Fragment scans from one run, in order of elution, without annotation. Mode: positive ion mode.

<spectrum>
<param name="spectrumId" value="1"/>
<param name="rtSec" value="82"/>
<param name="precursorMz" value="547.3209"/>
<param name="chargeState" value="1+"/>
<mz>373.2852 417.2550 427.2634 449.1003 459.3016 471.3192 487.2865 489.3305 503.1862 512.3885 528.2902 529.3318 530.3577 538.2512</mz>
<relInt>1625 5817 1856 2486 1630 1124 2355 1769 1707 3243 1195 10000 6809 1058</relInt>
</spectrum>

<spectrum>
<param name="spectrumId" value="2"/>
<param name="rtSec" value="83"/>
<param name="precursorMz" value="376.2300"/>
<mz>97.1053 99.0869 113.0435 115.0818 123.0938 125.1483 141.0941 157.0781 169.0983 246.2141 299.2655 341.2553 358.3888 359.2319</mz>
<relInt>1178 3977 1044 672 685 669 703 5391 712 792 706 3938 2258 10000</relInt>
</spectrum>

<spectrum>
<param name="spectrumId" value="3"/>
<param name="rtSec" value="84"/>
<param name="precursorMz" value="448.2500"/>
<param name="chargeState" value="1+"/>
<mz>97.1024 99.0438 109.0442 111.0582 115.0830 123.0705 157.0745 169.0688 204.1979 318.1864 371.2513 413.2163 430.4438 431.2294</mz>
<relInt>1255 1467 1241 1231 1790 1674 1216 2581 1316 4067 1305 2622 3928 10000</relInt>
</spectrum>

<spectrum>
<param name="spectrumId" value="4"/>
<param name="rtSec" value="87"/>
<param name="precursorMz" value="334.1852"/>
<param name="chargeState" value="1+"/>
<mz>97.0970 99.0897 101.0618 109.0725 111.0148 113.0306 115.1055 149.0764 157.0480 167.1612 169.0916 171.1471 316.1121 317.1331</mz>
<relInt>4402 1578 3286 1735 2089 2837 1920 1182 1737 2100 1680 3257 5259 10000</relInt>
</spectrum>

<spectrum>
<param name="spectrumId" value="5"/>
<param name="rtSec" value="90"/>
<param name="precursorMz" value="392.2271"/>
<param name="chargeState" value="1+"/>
<mz>99.0433 113.0467 115.0978 123.0720 149.0433 157.1120 280.1973 329.2029 332.1097 341.1953 357.2082 374.2694 375.1715 392.2285</mz>
<relInt>2633 1853 1323 928 900 2676 927 1394 1097 1182 3006 4463 10000 6288</relInt>
</spectrum>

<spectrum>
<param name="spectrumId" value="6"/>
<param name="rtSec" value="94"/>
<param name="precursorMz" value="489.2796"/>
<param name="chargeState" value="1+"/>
<mz>359.1293 369.1154 391.0840 401.2716 412.2973 429.2074 431.2724 443.3122 453.3242 454.3289 470.6670 471.3196 472.3149 480.8128</mz>
<relInt>1373 1320 1479 1837 1361 2213 1801 1294 1365 2108 1175 9805 8198 10000</relInt>
</spectrum>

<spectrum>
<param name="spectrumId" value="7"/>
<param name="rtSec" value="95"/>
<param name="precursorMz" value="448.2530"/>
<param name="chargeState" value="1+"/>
<mz>97.0783 99.0336 109.0468 113.0429 115.0350 123.0728 141.0916 157.0252 169.0517 318.1663 371.1926 413.1242 430.4467 431.1791</mz>
<relInt>1602 1448 1274 1349 1324 1642 1418 1639 3762 4070 1501 3955 2620 10000</relInt>
</spectrum>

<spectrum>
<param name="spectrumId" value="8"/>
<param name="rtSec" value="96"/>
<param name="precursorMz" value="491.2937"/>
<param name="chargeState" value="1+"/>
<mz>111.0741 113.0091 115.1222 123.1046 141.0868 157.1142 248.2119 362.2134 417.2267 432.2470 457.3040 473.4127 474.3449 475.2560</mz>
<relInt>1998 2046 1619 3120 1486 2562 1902 5375 1677 3556 3861 2068 10000 9865</relInt>
</spectrum>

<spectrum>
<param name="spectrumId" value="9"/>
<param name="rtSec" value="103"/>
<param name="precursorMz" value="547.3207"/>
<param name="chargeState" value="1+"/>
<mz>357.2556 417.2790 427.1859 449.1133 459.2328 473.3818 485.5254 487.2654 489.3603 503.3703 512.2949 528.6321 529.3872 530.3203</mz>
<relInt>1392 3343 1873 2032 1857 1389 1007 1636 2474 1338 2694 3172 10000 5678</relInt>
</spectrum>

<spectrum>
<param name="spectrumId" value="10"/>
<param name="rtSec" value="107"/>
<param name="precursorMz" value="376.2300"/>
<mz>97.0255 99.0496 113.1278 114.9985 123.1149 157.0539 169.0433 299.0169 301.0382 331.1617 341.1608 358.3839 359.1520 376.2300</mz>
<relInt>1171 3047 936 685 673 4404 699 744 634 800 3875 2922 10000 1273</relInt>
</spectrum>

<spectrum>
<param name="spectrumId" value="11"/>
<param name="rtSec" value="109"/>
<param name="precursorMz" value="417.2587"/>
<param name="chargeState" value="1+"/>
<mz>97.0486 99.0124 113.0395 123.1175 125.0227 157.1209 169.0646 341.2962 358.1352 367.3204 373.1889 383.1411 400.3523 401.1848</mz>
<relInt>590 964 828 911 448 1151 591 1170 488 471 564 2212 2451 10000</relInt>
</spectrum>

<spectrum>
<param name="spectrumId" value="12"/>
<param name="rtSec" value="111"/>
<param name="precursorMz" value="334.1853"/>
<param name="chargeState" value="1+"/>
<mz>97.1039 99.0887 109.1053 113.0426 115.1533 123.1336 157.0010 169.0775 171.1623 270.9930 274.2825 299.2130 316.1758 317.1098</mz>
<relInt>2144 1394 1427 1956 1952 1641 2445 2231 2451 1113 1288 1296 3604 10000</relInt>
</spectrum>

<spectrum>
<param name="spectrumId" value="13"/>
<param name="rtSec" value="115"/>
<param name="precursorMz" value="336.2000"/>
<mz>97.1236 101.1195 113.0052 115.1211 123.1415 204.2066 206.1377 248.2228 276.2883 290.2607 300.2818 301.2444 318.1744 319.2272</mz>
<relInt>889 1973 757 1604 1555 853 744 1718 761 1455 1392 1854 10000 3071</relInt>
</spectrum>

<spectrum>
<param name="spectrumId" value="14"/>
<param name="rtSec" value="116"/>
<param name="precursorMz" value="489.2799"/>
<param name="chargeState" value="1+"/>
<mz>283.2347 359.2977 391.1824 401.2249 412.2242 429.3914 431.2207 445.2070 453.4606 454.2522 471.2738 472.2800 480.8653 489.2749</mz>
<relInt>748 1348 762 1423 596 1488 1185 585 906 1951 7393 5239 5034 10000</relInt>
</spectrum>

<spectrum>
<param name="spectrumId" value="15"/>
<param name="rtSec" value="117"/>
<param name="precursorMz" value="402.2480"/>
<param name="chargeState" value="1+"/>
<mz>255.1565 271.2039 283.2984 305.0900 326.2745 329.2028 343.0621 345.2303 357.3983 361.2061 367.3501 368.3322 385.1345 386.2455</mz>
<relInt>1409 1562 1949 1056 798 2805 2639 1130 1146 830 1088 1168 10000 8242</relInt>
</spectrum>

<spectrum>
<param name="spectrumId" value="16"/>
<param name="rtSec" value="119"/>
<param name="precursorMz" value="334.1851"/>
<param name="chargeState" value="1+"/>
<mz>97.0785 99.0386 101.1127 111.1288 113.0060 115.0325 157.0250 167.1165 169.1493 171.0531 299.2048 316.1643 317.1749 334.1804</mz>
<relInt>3584 2336 4568 2090 3198 1852 1765 1685 3467 3557 1896 5601 10000 9360</relInt>
</spectrum>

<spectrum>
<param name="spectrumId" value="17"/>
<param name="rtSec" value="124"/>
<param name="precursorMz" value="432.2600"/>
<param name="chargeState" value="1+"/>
<mz>99.0524 113.0234 123.0552 127.1247 157.0651 171.1519 227.0564 302.2165 355.1248 369.3239 381.1964 397.1845 414.3876 415.2570</mz>
<relInt>517 512 431 374 390 348 328 391 520 424 443 1159 1041 10000</relInt>
</spectrum>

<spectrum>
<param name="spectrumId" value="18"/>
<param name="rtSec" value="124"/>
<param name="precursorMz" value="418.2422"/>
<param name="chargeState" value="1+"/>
<mz>123.0800 293.2333 299.0118 319.1932 321.0835 331.3601 359.1397 361.2264 373.3193 383.2995 384.1776 391.3367 401.3102 402.3046</mz>
<relInt>729 641 919 954 762 839 2456 1049 912 1365 987 663 10000 5693</relInt>
</spectrum>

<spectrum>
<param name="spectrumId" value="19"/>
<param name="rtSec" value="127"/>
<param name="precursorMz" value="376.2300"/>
<mz>97.0493 99.0357 113.0256 115.0810 123.1160 141.0377 157.0096 169.1393 299.2688 331.3261 341.2523 357.3801 358.4100 359.1764</mz>
<relInt>1016 3203 1201 734 620 612 5435 1069 701 753 3657 617 2190 10000</relInt>
</spectrum>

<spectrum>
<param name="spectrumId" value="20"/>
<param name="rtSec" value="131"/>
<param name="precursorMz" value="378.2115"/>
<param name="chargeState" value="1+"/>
<mz>99.0213 101.0789 111.0190 113.1254 115.0364 123.0698 141.0977 155.1465 157.0195 248.2427 343.2550 360.1859 361.2779 369.3455</mz>
<relInt>2546 1541 1365 1604 2822 1597 1708 889 3481 2065 967 3862 4697 10000</relInt>
</spectrum>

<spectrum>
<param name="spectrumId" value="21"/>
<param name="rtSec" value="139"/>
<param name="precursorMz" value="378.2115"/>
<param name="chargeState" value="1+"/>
<mz>99.0905 101.1249 111.0675 113.1323 115.0567 123.1632 141.0706 157.0808 248.1169 315.2695 343.2367 360.2913 361.1808 369.4080</mz>
<relInt>4669 1908 1432 2269 1884 2073 1548 3479 1842 1326 1764 7714 9194 10000</relInt>
</spectrum>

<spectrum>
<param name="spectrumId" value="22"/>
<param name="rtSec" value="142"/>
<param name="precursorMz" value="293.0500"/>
<mz>123.1003 197.0600 215.0610 229.1074 233.1788 235.2167 243.0397 247.2740 257.1647 261.0309 265.3043 275.1135 276.1273</mz>
<relInt>308 4407 10000 299 340 291 1624 427 458 9858 204 8179 317</relInt>
</spectrum>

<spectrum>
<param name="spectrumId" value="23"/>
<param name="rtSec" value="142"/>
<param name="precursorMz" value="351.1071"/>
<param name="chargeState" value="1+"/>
<mz>123.0624 165.1666 193.2269 237.1555 251.2426 263.1573 277.3050 289.2290 291.2231 293.2498 305.2207 315.1424 333.1120 334.0428</mz>
<relInt>936 390 458 573 491 406 442 882 811 1313 1598 1259 10000 532</relInt>
</spectrum>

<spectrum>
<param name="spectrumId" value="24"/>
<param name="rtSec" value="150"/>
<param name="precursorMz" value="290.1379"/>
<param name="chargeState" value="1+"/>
<mz>168.0873 169.0702 227.1075 255.1053 271.1708 272.2395 273.1111</mz>
<relInt>10000 668 1059 241 209 1098 6103</relInt>
</spectrum>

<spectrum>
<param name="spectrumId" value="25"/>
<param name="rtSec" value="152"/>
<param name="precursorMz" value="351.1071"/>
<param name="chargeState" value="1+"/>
<mz>123.1181 179.1356 237.1414 249.2758 251.1333 263.2824 289.1552 291.2439 293.2388 305.2769 315.2986 319.1821 333.2186 334.2413</mz>
<relInt>1766 617 2390 668 693 1012 719 3136 3161 1643 936 1961 10000 745</relInt>
</spectrum>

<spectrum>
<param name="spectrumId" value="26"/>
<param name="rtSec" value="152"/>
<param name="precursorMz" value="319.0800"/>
<mz>99.0438 100.0470 115.0749 133.0874 160.8212 171.1646 205.0836 207.9633 217.9634 259.1132</mz>
<relInt>10000 7380 6250 4532 5326 4510 5902 5137 4375 8033</relInt>
</spectrum>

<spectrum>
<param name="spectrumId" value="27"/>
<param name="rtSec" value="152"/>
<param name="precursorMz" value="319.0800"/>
<mz>97.1004 99.1206 109.0876 123.0336 157.0201 158.1727 243.2034 259.1302 261.2263 273.1647 277.1083 283.2425 301.1994 302.1541</mz>
<relInt>1441 1416 1307 1062 1362 930 1367 3265 1912 1545 1891 1506 10000 5867</relInt>
</spectrum>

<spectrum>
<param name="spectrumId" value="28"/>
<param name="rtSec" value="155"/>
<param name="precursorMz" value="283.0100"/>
<mz>89.0493 123.1409 133.0829 169.1028 177.1252 195.1190 209.1135 221.0793 223.0917 225.0841 237.0581 239.1485 247.2747 265.1709</mz>
<relInt>6245 711 10000 423 9512 2612 928 1228 1032 1013 1096 1876 742 6245</relInt>
</spectrum>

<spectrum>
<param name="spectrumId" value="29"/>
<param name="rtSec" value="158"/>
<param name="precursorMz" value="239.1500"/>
<mz>89.0877 123.0404 125.0583 133.0522 151.0927 165.1590 177.0857 179.1646 181.0907 193.1334 195.1710 203.1791 207.1121 221.1575</mz>
<relInt>2983 444 258 10000 1181 346 3359 602 743 770 1013 378 872 3401</relInt>
</spectrum>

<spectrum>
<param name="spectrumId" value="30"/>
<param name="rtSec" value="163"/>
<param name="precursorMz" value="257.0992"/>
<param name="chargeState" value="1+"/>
<mz>131.0906 139.0980 159.1651 167.0868 169.1382 175.0794 183.0605 193.2032 211.1719 212.0236 213.1395 215.2663 225.1797 239.1646</mz>
<relInt>947 650 10000 1585 1424 7498 721 762 1482 652 1263 657 1396 9515</relInt>
</spectrum>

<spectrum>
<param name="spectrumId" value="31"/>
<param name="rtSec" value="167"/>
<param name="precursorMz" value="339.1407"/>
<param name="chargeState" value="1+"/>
<mz>123.0563 193.1665 209.1134 225.1812 239.1996 251.0789 257.0804 265.2383 279.1789 281.2406 293.3045 307.2798 321.2306 322.1560</mz>
<relInt>2428 2239 7616 2306 2123 6446 2692 2500 8086 2545 1812 1939 10000 2502</relInt>
</spectrum>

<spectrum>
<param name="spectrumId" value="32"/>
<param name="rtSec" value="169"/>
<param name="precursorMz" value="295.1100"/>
<mz>123.0777 137.0587 179.1961 181.0927 191.1913 195.0515 207.1642 221.2031 233.2576 235.1585 237.1280 249.2263 259.1506 277.1817</mz>
<relInt>2461 1716 753 2140 769 974 1750 644 674 2944 2186 1234 1218 10000</relInt>
</spectrum>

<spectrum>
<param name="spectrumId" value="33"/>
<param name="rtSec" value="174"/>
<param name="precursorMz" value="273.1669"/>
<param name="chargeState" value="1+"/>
<mz>161.1664 163.1905 173.0586 185.1685 187.0262 199.0616 201.1570 213.1708 215.0990 227.1457 231.2606 245.1839 255.1496 256.1920</mz>
<relInt>715 1103 589 905 541 995 508 1483 1297 2153 1205 1485 10000 3400</relInt>
</spectrum>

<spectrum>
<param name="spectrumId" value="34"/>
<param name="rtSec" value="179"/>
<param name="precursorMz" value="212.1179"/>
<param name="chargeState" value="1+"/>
<mz>71.9865 84.0955 102.1067 126.0954 148.1487 153.1955 154.1702 165.0571 168.0834 169.2163 170.2133 193.2273 194.1339 195.1411</mz>
<relInt>228 733 258 336 2800 972 625 240 229 228 836 643 10000 2382</relInt>
</spectrum>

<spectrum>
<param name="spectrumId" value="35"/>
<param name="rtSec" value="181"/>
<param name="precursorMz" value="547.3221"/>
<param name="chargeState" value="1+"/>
<mz>303.2277 357.2010 417.2401 449.1220 459.2672 470.3260 487.3026 489.1162 511.4353 512.2759 515.3906 528.6357 529.3690 530.3060</mz>
<relInt>1005 1337 2711 1312 1571 989 2561 2183 1378 1827 1754 1665 10000 8236</relInt>
</spectrum>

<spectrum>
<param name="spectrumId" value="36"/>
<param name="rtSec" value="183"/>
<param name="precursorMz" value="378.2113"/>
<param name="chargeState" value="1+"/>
<mz>97.0956 99.0594 101.0937 111.0450 113.0605 115.1200 123.1091 141.1700 157.0810 248.2027 318.2731 342.8195 360.2026 361.1673</mz>
<relInt>2785 4892 2383 2513 3276 4255 2791 2106 2898 2991 1660 2262 10000 5537</relInt>
</spectrum>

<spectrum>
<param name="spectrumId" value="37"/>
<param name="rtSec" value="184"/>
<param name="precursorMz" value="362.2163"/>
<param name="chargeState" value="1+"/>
<mz>97.0902 99.0791 101.1258 111.0990 113.0675 115.1071 123.1331 157.1981 181.1160 232.2377 327.2487 344.3127 345.1776 362.2204</mz>
<relInt>1278 2249 1234 915 1808 1143 1028 1637 916 1312 1077 3022 10000 6040</relInt>
</spectrum>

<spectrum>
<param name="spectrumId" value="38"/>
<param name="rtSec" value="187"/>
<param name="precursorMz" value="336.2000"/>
<mz>97.1236 99.0363 101.1232 113.1509 115.1459 123.1080 131.1055 222.1757 276.2699 277.1101 300.1678 318.1979 319.1839 336.1971</mz>
<relInt>960 656 831 900 785 808 673 1046 897 2686 905 7710 4697 10000</relInt>
</spectrum>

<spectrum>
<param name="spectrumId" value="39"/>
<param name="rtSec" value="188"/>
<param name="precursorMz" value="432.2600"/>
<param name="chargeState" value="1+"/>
<mz>99.1299 111.1080 113.0630 123.0676 153.1158 157.1460 171.0960 302.2623 355.2439 381.3275 387.2076 397.2104 414.5014 415.2854</mz>
<relInt>334 382 596 413 324 346 366 491 565 424 706 1093 1448 10000</relInt>
</spectrum>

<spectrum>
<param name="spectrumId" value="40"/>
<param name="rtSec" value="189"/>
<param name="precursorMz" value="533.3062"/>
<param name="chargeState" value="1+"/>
<mz>255.1751 343.2761 403.2192 435.1357 473.1954 475.2904 497.3940 498.3553 501.2942 514.4841 515.3662 516.3069 521.8047 524.9797</mz>
<relInt>1619 1641 3844 1964 4323 2286 1385 2775 2097 1855 10000 6424 1578 7439</relInt>
</spectrum>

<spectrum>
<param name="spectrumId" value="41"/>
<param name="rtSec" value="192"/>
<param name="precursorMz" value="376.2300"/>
<mz>99.0318 109.1424 113.0268 115.0610 141.0835 157.0537 169.1434 171.1457 299.0711 313.2401 316.2704 341.2572 358.2693 359.1899</mz>
<relInt>3801 506 1027 634 547 4653 898 451 953 591 725 3672 2372 10000</relInt>
</spectrum>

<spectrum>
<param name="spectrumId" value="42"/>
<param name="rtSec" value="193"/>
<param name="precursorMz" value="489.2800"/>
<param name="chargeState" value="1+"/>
<mz>283.1495 299.2931 359.2314 401.3290 415.2464 429.3531 431.2340 443.4106 444.3512 453.2442 454.2341 471.2264 472.2513 480.8808</mz>
<relInt>682 770 617 1577 673 1096 844 944 604 725 1637 10000 5585 4512</relInt>
</spectrum>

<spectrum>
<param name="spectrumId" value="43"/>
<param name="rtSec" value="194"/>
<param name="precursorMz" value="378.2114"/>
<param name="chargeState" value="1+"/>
<mz>97.0209 99.0335 111.1501 113.0297 115.1046 123.1397 141.1664 157.0082 248.1948 256.8299 343.1764 360.2737 361.1566 378.2083</mz>
<relInt>3333 4163 1672 2083 2529 1028 1375 3137 2052 1019 2749 6489 5747 10000</relInt>
</spectrum>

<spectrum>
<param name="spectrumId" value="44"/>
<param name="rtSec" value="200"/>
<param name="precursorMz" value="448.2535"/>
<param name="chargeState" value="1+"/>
<mz>97.0771 99.0423 109.1400 113.0453 115.0511 123.0827 141.1652 157.1839 169.0705 318.2106 371.2559 385.2455 413.3360 431.2769</mz>
<relInt>1592 1598 1509 1531 1621 1489 1239 1704 2588 3296 1631 1089 2438 10000</relInt>
</spectrum>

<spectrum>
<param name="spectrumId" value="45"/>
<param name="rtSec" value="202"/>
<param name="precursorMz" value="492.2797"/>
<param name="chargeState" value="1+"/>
<mz>113.0599 123.1174 157.1496 215.1856 319.2314 362.1910 415.2211 429.3291 432.1796 457.2486 460.3617 473.6638 474.3698 475.2402</mz>
<relInt>1320 2575 1737 934 909 3275 992 1036 3095 2922 4973 1514 7361 10000</relInt>
</spectrum>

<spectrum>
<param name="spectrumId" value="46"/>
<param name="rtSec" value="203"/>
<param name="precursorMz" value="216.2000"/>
<mz>100.0320 139.0887 145.9487 156.1875 160.1436 170.2123 172.1771 174.2234 175.0887 182.1540 188.1429 198.1325 199.2031 213.0069</mz>
<relInt>8807 1024 528 2052 802 2476 943 476 2033 634 552 8682 10000 373</relInt>
</spectrum>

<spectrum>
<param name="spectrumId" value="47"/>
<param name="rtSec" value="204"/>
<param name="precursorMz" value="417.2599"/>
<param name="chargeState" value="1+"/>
<mz>99.0942 113.0425 123.0821 157.0455 169.0481 341.2660 343.1735 355.3301 358.3833 367.2376 373.2414 383.2120 400.4664 401.2145</mz>
<relInt>1036 812 645 943 558 1426 534 625 834 606 619 2649 2659 10000</relInt>
</spectrum>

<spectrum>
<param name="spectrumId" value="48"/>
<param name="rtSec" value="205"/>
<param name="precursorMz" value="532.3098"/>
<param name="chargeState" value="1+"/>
<mz>343.1953 403.3064 435.1879 459.2462 473.3786 475.3073 489.2285 497.2917 498.2929 501.3271 515.3462 516.3452 522.1838 524.8986</mz>
<relInt>1132 2932 1240 992 2012 2196 1167 1763 2487 974 10000 6270 1136 5195</relInt>
</spectrum>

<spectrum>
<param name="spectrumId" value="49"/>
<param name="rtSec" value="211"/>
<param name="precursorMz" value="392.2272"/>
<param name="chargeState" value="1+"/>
<mz>97.0951 99.0469 111.1144 113.1008 115.1101 123.0011 157.1145 262.1623 329.1543 341.2372 357.1647 373.3176 374.2552 375.1431</mz>
<relInt>1781 2517 925 1972 915 893 2390 1378 1050 879 3408 1025 5423 10000</relInt>
</spectrum>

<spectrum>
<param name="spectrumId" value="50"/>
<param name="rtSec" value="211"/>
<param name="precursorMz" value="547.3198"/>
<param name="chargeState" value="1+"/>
<mz>343.1560 357.1849 417.2018 449.2525 459.3047 487.2847 489.1957 511.3731 512.3611 515.3934 528.7371 529.3759 530.2657 538.6497</mz>
<relInt>1453 1612 6830 2577 2231 3422 3043 2011 3756 1846 4249 10000 9184 1364</relInt>
</spectrum>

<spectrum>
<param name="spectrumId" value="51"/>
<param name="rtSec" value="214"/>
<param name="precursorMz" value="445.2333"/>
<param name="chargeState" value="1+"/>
<mz>255.0651 271.2033 313.1713 315.1812 357.1971 385.2652 387.1231 399.3234 409.4081 410.3063 427.2661 428.2451 429.0830 436.7531</mz>
<relInt>1590 2562 1259 1103 1311 1756 1002 1627 1294 1514 10000 6815 4130 3832</relInt>
</spectrum>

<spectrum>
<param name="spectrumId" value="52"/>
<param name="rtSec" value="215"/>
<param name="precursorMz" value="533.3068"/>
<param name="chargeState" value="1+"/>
<mz>255.2181 389.3925 403.3004 419.3321 435.1687 445.3071 471.4033 473.2542 475.3369 487.2238 498.4228 515.2999 516.3334 524.9060</mz>
<relInt>944 974 2712 966 1061 1387 1140 3580 1712 1095 2220 10000 6965 7456</relInt>
</spectrum>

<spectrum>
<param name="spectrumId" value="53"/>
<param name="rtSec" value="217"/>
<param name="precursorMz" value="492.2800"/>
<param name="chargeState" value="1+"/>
<mz>111.0949 112.9957 115.1366 123.0716 141.1655 157.0153 362.2174 415.1715 425.2674 432.2681 457.2398 473.4348 474.3447 475.2379</mz>
<relInt>1609 1939 1424 2675 1607 2841 4801 1905 1395 5131 4685 1982 9165 10000</relInt>
</spectrum>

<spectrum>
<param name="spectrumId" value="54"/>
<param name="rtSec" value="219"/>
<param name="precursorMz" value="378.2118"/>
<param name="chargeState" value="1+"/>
<mz>97.0479 99.1145 101.0584 111.1086 113.0989 115.1018 137.1697 141.1223 142.0732 157.1223 248.1267 343.2685 360.2531 361.1516</mz>
<relInt>4209 6804 3774 2229 5902 4628 2257 3099 2322 5079 5171 1877 10000 9089</relInt>
</spectrum>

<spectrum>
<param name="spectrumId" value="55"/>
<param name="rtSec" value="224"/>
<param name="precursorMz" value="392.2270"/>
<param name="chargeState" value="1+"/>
<mz>97.0984 99.0810 101.0817 109.0708 111.1435 113.1378 127.1610 157.1508 169.1245 332.3244 341.1600 357.1544 374.3034 375.2112</mz>
<relInt>2223 2351 1360 1201 868 2416 1026 2371 939 950 1079 3794 6902 10000</relInt>
</spectrum>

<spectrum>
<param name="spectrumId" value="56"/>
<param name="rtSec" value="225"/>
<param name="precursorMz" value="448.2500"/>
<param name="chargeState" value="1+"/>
<mz>97.0623 99.0452 113.0570 115.1102 123.0639 157.1435 169.0763 318.1740 371.1972 413.2742 429.3873 430.3871 431.2019 448.2513</mz>
<relInt>1495 1667 1515 1471 1714 1454 2607 4006 1559 3621 1393 4736 10000 4106</relInt>
</spectrum>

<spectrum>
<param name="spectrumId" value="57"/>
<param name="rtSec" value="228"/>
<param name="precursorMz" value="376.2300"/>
<mz>97.0661 99.0313 111.1001 113.0332 115.0951 123.0878 157.0268 169.0969 299.1757 313.1213 331.2020 341.1422 358.2982 359.1444</mz>
<relInt>1335 4134 668 1174 658 887 5034 984 1008 806 740 4636 2511 10000</relInt>
</spectrum>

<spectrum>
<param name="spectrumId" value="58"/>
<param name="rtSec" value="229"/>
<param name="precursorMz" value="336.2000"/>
<mz>97.1187 99.1359 115.0772 155.1783 164.1128 248.2634 275.9205 278.2947 285.1459 290.2421 300.2962 301.2372 318.1907 319.1951</mz>
<relInt>1248 1135 1403 673 639 1030 1343 1164 984 720 877 1236 10000 5367</relInt>
</spectrum>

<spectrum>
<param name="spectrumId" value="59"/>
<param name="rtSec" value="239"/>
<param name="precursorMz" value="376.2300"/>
<mz>97.0447 99.0170 109.1187 111.0940 113.0853 115.0782 123.1139 157.0430 169.1465 299.1620 316.2244 341.1614 358.3633 359.1420</mz>
<relInt>1406 4121 689 815 1444 805 659 4998 988 887 664 4500 3076 10000</relInt>
</spectrum>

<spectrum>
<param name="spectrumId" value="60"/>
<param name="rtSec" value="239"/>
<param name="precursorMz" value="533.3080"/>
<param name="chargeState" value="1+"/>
<mz>95.0854 97.0648 99.0436 111.0795 113.0597 114.0625 123.0413 123.0799 137.0964 169.0865 195.0985 197.0801 255.1199 287.2097</mz>
<relInt>4810 9524 7268 4532 5974 4401 10000 7361 3470 4264 5353 5755 8409 3775</relInt>
</spectrum>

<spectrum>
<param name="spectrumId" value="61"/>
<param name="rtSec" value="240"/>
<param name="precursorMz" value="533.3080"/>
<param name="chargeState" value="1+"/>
<mz>343.2361 360.1793 403.1784 419.3790 435.1577 445.1926 457.2263 473.2584 475.2338 497.4684 498.3835 515.2935 516.2543 524.8290</mz>
<relInt>1126 980 2657 1006 1241 1509 1150 3222 1794 1364 1427 10000 5439 4985</relInt>
</spectrum>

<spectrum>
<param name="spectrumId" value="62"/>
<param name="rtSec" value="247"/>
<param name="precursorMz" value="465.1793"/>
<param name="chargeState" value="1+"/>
<mz>331.1809 377.1430 387.2045 409.1249 433.1949 447.2876</mz>
<relInt>381 287 6294 3220 10000 601</relInt>
</spectrum>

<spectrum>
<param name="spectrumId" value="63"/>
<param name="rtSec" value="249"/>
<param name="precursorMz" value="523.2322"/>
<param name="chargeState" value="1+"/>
<mz>195.1653 293.1876 309.1361 323.1400 351.2924 393.3134 409.2993 435.4122 449.2206 463.1743 465.3292 504.6031 505.3355 506.2900</mz>
<relInt>1344 1543 1681 1468 1464 3438 1705 1916 1871 5234 7293 3221 10000 1630</relInt>
</spectrum>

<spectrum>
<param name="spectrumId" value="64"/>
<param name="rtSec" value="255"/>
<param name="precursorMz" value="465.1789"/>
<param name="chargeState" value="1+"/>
<mz>331.1204 377.0430 387.1568 409.0790 433.1490 447.2962</mz>
<relInt>346 317 6138 4490 10000 473</relInt>
</spectrum>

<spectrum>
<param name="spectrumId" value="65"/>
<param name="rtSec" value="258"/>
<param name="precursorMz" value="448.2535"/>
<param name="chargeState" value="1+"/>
<mz>97.0341 99.0472 113.1474 115.0278 123.0395 169.0409 318.1862 391.0879 392.1197 413.0950 429.5002 430.4123 431.2157 448.2565</mz>
<relInt>1851 1943 2142 1975 1870 2847 4385 2084 6646 3508 1720 4475 10000 4775</relInt>
</spectrum>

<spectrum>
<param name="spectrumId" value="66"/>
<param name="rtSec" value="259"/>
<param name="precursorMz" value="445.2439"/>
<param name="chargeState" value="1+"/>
<mz>253.2590 313.2328 325.2746 385.3123 387.0704 399.3105 401.2791 409.2552 410.2624 426.7304 427.3949 428.2538 429.0854 436.7835</mz>
<relInt>1050 1719 1027 1761 1160 1853 1074 2644 1680 2725 10000 8001 6168 4687</relInt>
</spectrum>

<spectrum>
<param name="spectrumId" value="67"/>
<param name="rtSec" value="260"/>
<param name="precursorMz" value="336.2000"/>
<mz>97.1054 99.0331 115.0647 123.1238 222.1737 248.2882 276.1661 278.2198 290.2675 294.2866 300.2286 301.1938 318.1854 319.2504</mz>
<relInt>1093 990 1487 1332 1027 733 1360 1258 740 718 1572 781 10000 5311</relInt>
</spectrum>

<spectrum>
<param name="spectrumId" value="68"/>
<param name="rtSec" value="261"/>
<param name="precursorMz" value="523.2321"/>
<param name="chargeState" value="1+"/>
<mz>237.2105 293.1554 335.2956 349.2856 353.1942 363.2567 393.2938 409.2691 435.1505 463.2737 465.2032 477.4345 504.4543 505.3954</mz>
<relInt>837 814 1068 761 755 833 1522 720 886 2637 10000 742 1493 4045</relInt>
</spectrum>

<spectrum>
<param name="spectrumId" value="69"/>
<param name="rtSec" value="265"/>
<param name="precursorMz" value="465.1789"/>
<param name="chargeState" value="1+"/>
<mz>331.1617 377.1794 387.2142 409.1358 433.1674 433.7811</mz>
<relInt>369 211 6460 3569 10000 290</relInt>
</spectrum>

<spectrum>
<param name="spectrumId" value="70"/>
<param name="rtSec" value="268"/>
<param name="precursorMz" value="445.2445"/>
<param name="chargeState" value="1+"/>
<mz>313.0930 315.2097 347.0204 371.2372 385.2824 387.3427 399.4013 409.2005 410.3037 426.6880 427.3394 428.2758 429.1304 436.9016</mz>
<relInt>1479 1098 1401 1418 2058 1444 1485 2643 1748 1667 10000 9037 3802 3988</relInt>
</spectrum>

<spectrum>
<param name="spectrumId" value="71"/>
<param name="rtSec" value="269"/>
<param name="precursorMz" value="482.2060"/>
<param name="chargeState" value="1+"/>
<mz>267.2044 294.2327 309.1711 352.3051 393.1926 419.8699 421.2658 422.3051 423.1961 436.4136 463.3432 464.3553 465.2384 473.5506</mz>
<relInt>345 326 424 356 427 457 807 602 406 325 974 2230 10000 367</relInt>
</spectrum>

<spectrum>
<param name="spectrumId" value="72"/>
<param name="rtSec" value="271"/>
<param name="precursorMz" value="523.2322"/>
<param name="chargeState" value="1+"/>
<mz>223.0009 277.1659 323.2677 409.3204 425.0716 435.3084 447.5397 449.3745 463.2967 465.1573 479.2682 493.3635 504.4237 505.3849</mz>
<relInt>303 298 321 321 303 292 408 298 1022 10000 316 296 376 2223</relInt>
</spectrum>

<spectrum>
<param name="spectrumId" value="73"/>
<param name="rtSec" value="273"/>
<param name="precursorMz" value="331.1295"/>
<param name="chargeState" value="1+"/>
<mz>101.0845 175.0251 181.0286 201.1601 227.0716 231.0746 275.0943 313.2053 314.2378</mz>
<relInt>438 6115 583 231 843 3914 10000 1601 342</relInt>
</spectrum>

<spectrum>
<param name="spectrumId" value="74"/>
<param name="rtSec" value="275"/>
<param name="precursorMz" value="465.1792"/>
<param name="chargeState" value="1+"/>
<mz>331.1129 377.0691 387.1826 409.0799 433.1241 447.2662 465.1850</mz>
<relInt>468 254 6411 2255 10000 210 348</relInt>
</spectrum>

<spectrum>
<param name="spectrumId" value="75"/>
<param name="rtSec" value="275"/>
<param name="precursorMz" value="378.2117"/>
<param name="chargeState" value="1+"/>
<mz>97.1340 99.0735 101.1178 113.1146 115.0570 123.1166 141.1040 155.1198 157.0703 248.1585 318.1444 343.0301 360.4278 361.2752</mz>
<relInt>6549 9923 4972 4126 6734 5251 5045 2927 7389 5362 3560 3360 8043 10000</relInt>
</spectrum>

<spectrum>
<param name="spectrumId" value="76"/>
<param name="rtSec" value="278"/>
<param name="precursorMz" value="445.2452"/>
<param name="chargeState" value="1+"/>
<mz>245.1455 305.2692 311.3350 313.2334 335.3776 357.3810 382.3831 385.2414 409.4612 426.3258 427.2902 428.3000 429.2061 436.8808</mz>
<relInt>1012 1130 948 737 736 844 838 790 1613 1079 10000 5454 2958 2474</relInt>
</spectrum>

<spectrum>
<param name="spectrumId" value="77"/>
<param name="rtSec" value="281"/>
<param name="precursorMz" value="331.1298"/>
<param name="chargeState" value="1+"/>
<mz>83.0616 101.1218 175.0016 181.0465 227.0238 231.0640 275.0290 301.0903 313.2816</mz>
<relInt>1064 346 6417 529 939 4115 10000 310 776</relInt>
</spectrum>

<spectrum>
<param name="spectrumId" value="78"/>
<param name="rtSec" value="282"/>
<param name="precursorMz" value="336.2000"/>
<mz>85.0983 97.0752 115.0967 123.1341 163.0966 178.1776 222.2111 276.2008 278.2425 290.2323 300.3141 301.2072 318.2217 319.2023</mz>
<relInt>588 840 1064 770 577 699 1458 924 557 673 1586 611 10000 4328</relInt>
</spectrum>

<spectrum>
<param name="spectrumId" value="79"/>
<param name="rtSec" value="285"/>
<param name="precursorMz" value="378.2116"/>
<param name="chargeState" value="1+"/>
<mz>97.0994 99.0714 101.0670 111.1336 113.0639 115.0810 123.1590 141.1087 157.1264 248.1696 318.1479 343.2738 360.3224 361.2436</mz>
<relInt>6035 8427 3859 2273 3507 5553 2898 4294 5233 4583 2107 2250 10000 9285</relInt>
</spectrum>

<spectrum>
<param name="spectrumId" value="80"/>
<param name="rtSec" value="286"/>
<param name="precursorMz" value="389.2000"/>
<mz>175.0154 277.0715 331.1295 332.1333 333.1356 389.1976</mz>
<relInt>215 280 314 2996 10000 3787</relInt>
</spectrum>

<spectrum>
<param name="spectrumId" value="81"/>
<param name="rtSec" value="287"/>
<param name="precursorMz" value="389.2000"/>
<mz>331.1691 332.1618 333.1685 371.2991 372.2522</mz>
<relInt>533 3301 10000 1132 828</relInt>
</spectrum>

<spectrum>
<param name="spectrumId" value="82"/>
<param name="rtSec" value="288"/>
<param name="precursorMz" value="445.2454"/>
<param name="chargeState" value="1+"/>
<mz>255.1642 273.3108 315.2981 341.0788 382.3942 384.6680 387.3219 399.4201 403.2870 409.4529 427.3300 428.2649 429.1365 436.8586</mz>
<relInt>1354 694 777 852 1058 757 1070 1324 738 1660 10000 7131 4549 1751</relInt>
</spectrum>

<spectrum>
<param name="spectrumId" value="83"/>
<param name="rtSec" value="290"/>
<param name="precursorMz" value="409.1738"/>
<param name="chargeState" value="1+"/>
<mz>123.1557 223.1647 237.1573 251.1917 279.1707 295.1563 321.2693 347.3209 349.2040 351.2589 363.3210 373.2717 390.4295 391.2860</mz>
<relInt>1154 984 755 883 834 1110 1224 781 2593 1041 1412 1698 1792 10000</relInt>
</spectrum>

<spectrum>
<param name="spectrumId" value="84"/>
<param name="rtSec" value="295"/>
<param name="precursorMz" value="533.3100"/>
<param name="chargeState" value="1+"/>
<mz>386.1544 403.2207 445.3338 471.4979 473.3849 487.3541 488.3473 497.3568 498.3765 514.7470 515.3713 516.3158 524.7986 533.3133</mz>
<relInt>564 1494 948 501 1976 1097 1165 1052 1097 864 4858 2993 3281 10000</relInt>
</spectrum>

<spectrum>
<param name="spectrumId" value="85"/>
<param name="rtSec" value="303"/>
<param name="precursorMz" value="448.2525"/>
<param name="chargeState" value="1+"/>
<mz>99.0741 113.1435 115.0733 157.1202 169.1157 204.1351 318.2034 355.7647 393.2245 403.2849 413.3047 429.4925 430.4767 431.2518</mz>
<relInt>2194 1865 2089 1921 3332 1665 2992 2717 1788 1634 3505 2301 6914 10000</relInt>
</spectrum>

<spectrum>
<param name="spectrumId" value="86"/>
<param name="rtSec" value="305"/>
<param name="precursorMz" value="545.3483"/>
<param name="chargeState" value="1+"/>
<mz>415.2143 455.3240 472.5762 478.2997 485.1819 486.3784 487.3965 488.2091 489.2908 501.3239 510.3076 527.2941 528.2645 545.3491</mz>
<relInt>1345 2092 891 3250 1566 908 2305 4851 1221 980 1499 6274 4043 10000</relInt>
</spectrum>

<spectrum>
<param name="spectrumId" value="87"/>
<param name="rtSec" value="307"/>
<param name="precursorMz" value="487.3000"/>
<mz>319.1090 375.1711 431.2340</mz>
<relInt>1143 10000 2377</relInt>
</spectrum>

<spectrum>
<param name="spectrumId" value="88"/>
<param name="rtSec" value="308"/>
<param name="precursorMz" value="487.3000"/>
<mz>375.1497 431.1876 469.3663 470.2485</mz>
<relInt>1133 10000 300 272</relInt>
</spectrum>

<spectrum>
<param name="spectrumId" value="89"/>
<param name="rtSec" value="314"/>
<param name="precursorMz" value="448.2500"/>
<mz>99.0370 113.0405 115.1261 123.1199 157.0757 169.0790 318.1680 355.7921 393.0040 403.3016 413.2943 429.3355 430.3628 431.2000</mz>
<relInt>1199 1599 1272 2294 1268 2964 4192 10000 5142 1265 1637 1545 4509 8447</relInt>
</spectrum>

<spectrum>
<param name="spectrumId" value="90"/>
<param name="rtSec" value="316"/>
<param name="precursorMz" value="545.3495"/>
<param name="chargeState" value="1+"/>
<mz>355.2351 415.3010 457.2365 478.3535 479.1968 485.1856 489.1863 498.5004 509.5003 510.3988 527.2894 528.2418 536.2114 536.9190</mz>
<relInt>573 490 800 3020 473 1040 517 695 557 694 3604 1887 10000 3354</relInt>
</spectrum>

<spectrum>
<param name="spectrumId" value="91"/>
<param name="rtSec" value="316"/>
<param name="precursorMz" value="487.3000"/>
<mz>319.1092 375.1714 431.2343</mz>
<relInt>1075 10000 2472</relInt>
</spectrum>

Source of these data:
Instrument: LTQ Velos ETD
Run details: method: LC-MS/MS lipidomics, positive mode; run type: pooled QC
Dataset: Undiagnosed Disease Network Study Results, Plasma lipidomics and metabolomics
